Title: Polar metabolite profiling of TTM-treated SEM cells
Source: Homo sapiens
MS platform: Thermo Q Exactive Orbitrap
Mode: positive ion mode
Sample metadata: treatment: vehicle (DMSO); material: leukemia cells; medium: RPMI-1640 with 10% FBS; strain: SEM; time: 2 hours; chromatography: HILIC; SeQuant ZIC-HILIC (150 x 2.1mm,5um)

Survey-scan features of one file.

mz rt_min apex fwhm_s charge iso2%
367.136 13.59 5.5e6 13 1 3
215.103 13.59 2.3e6 38 1 2
322.078 13.61 1.0e7 13 1 2
344.060 13.61 7.1e6 14 1 2
360.034 13.61 1.6e6 13 1 5
304.067 13.61 1.1e6 13 1 -
74.097 13.81 8.0e6 7 - -
74.097 13.87 8.7e6 6 - -
155.128 13.89 2.7e6 25 - -
147.113 13.89 1.4e6 26 1 -
137.104 13.89 1.3e6 25 - -
185.093 13.91 1.5e6 34 1 -
74.097 14.22 9.1e6 23 - -
245.114 14.24 2.0e6 26 - -
74.097 14.32 8.8e6 8 - -
176.123 14.40 3.6e6 31 - -
74.097 14.44 8.2e6 13 - -
175.120 14.46 5.8e7 31 - -
185.128 14.46 1.7e7 29 - -
74.097 14.74 9.6e6 36 - -
74.097 15.17 8.7e6 7 - -
113.071 15.73 1.2e7 83 1 -
74.097 15.81 9.5e6 6 - -
74.097 16.02 1.2e7 17 - -
74.097 16.08 9.9e6 8 - -
74.097 16.26 1.1e7 33 1 -
144.983 16.26 2.3e6 482 - -
74.097 16.94 9.9e6 16 - -
74.097 17.06 9.5e6 13 - -
74.097 17.66 1.1e7 54 - -
128.954 18.32 8.1e7 5 - -
74.097 18.45 7.4e6 5 - -
128.947 18.45 1.1e6 10 - -
128.960 18.51 1.3e6 22 - -
446.847 18.53 2.8e7 22 1 2
486.840 18.53 1.5e7 21 1 4
508.848 18.53 7.0e6 21 - -
592.830 18.53 5.7e6 20 - -
614.812 18.53 4.7e6 20 1 4
592.804 18.53 4.6e6 20 - -
658.776 18.53 4.3e6 20 1 -
698.794 18.53 4.1e6 20 - -
720.777 18.53 2.7e6 21 1 -
782.777 18.53 2.2e6 21 1 -
276.915 18.53 2.0e6 22 - -
804.760 18.53 1.9e6 20 1 -
760.795 18.53 1.8e6 20 1 -
826.742 18.53 1.4e6 15 - -
698.768 18.53 1.4e6 17 - -
128.954 18.55 4.0e8 29 1 -
234.918 18.55 1.2e8 24 - -
274.911 18.55 1.1e8 24 - -
340.883 18.55 6.4e7 22 1 2
380.875 18.55 4.2e7 22 1 3
552.812 18.55 1.2e7 21 1 3
208.939 18.55 1.0e7 25 1 1
314.903 18.55 6.1e6 22 - -
570.848 18.55 5.9e6 21 1 -
530.830 18.55 5.9e6 21 1 -
636.794 18.55 4.8e6 20 - -
676.812 18.55 4.7e6 20 - -
654.831 18.55 4.6e6 21 - -
358.893 18.55 3.6e6 22 - -
420.868 18.55 3.1e6 20 1 -
354.896 18.55 2.3e6 21 - -
764.740 18.55 1.7e6 16 - -
742.759 18.55 1.2e6 17 - -
749.804 18.55 9.7e5 17 - -
296.919 18.57 6.0e6 23 - -
168.946 18.58 4.6e7 25 - -
318.901 18.58 1.5e7 24 1 -
402.883 18.58 1.3e7 22 1 3
424.865 18.58 1.2e7 22 - -
74.097 18.58 7.1e6 17 - -
486.866 18.58 6.7e6 22 1 5
252.929 18.58 5.2e6 24 1 -
464.884 18.58 4.7e6 22 1 5
548.867 18.58 3.8e6 21 1 -
526.885 18.58 3.3e6 21 1 4
128.949 18.58 3.0e6 17 - -
822.796 18.58 2.2e6 20 1 -
906.779 18.58 1.8e6 20 1 -
632.849 18.60 3.4e6 21 1 6
716.831 18.60 2.8e6 20 - -
130.958 18.60 2.6e6 28 - -
694.849 18.60 1.1e6 18 1 -
844.778 18.60 1.1e6 20 - -
275.914 18.62 2.8e6 22 - -
738.814 18.62 2.5e6 21 1 -
800.814 18.62 1.9e6 18 - -
236.922 18.62 1.8e6 23 - -
212.936 18.62 1.8e6 22 - -
884.796 18.62 1.3e6 18 1 -
235.922 18.64 3.0e6 25 - -
610.866 18.64 1.1e6 20 - -
128.959 18.66 2.8e6 29 - -
128.949 18.66 2.6e6 18 - -
234.078 18.72 1.1e6 36 - -
128.949 18.74 1.9e6 13 - -
74.097 18.87 8.1e6 20 - -
356.857 18.97 2.7e6 19 1 8
396.849 18.97 1.9e6 16 1 6
462.822 18.97 1.1e6 16 - -
290.885 18.99 5.6e6 19 1 7
250.052 18.99 1.2e6 46 - -
250.892 19.01 7.6e6 22 1 7
146.926 19.01 3.0e6 23 - -
162.900 19.03 1.4e6 6 - -
144.928 19.07 4.0e7 23 1 1
184.921 19.07 3.7e6 23 1 -
146.166 19.07 9.6e5 128 - -
306.859 19.09 2.8e6 22 1 14
372.831 19.09 1.6e6 24 1 13
412.824 19.11 1.1e6 26 1 16
266.866 19.12 4.3e6 20 1 14
160.902 19.14 1.6e7 16 1 15
78.956 19.14 3.1e6 23 - -
200.895 19.14 1.9e6 21 - -
94.930 19.14 1.7e6 11 - -
282.840 19.14 1.5e6 19 - -
322.833 19.16 1.1e6 20 - -
74.097 19.20 7.8e6 11 - -
176.876 19.20 2.3e6 18 - -
74.097 19.30 7.9e6 8 - -
160.902 19.72 2.6e6 21 - -
74.097 19.90 9.2e6 12 - -
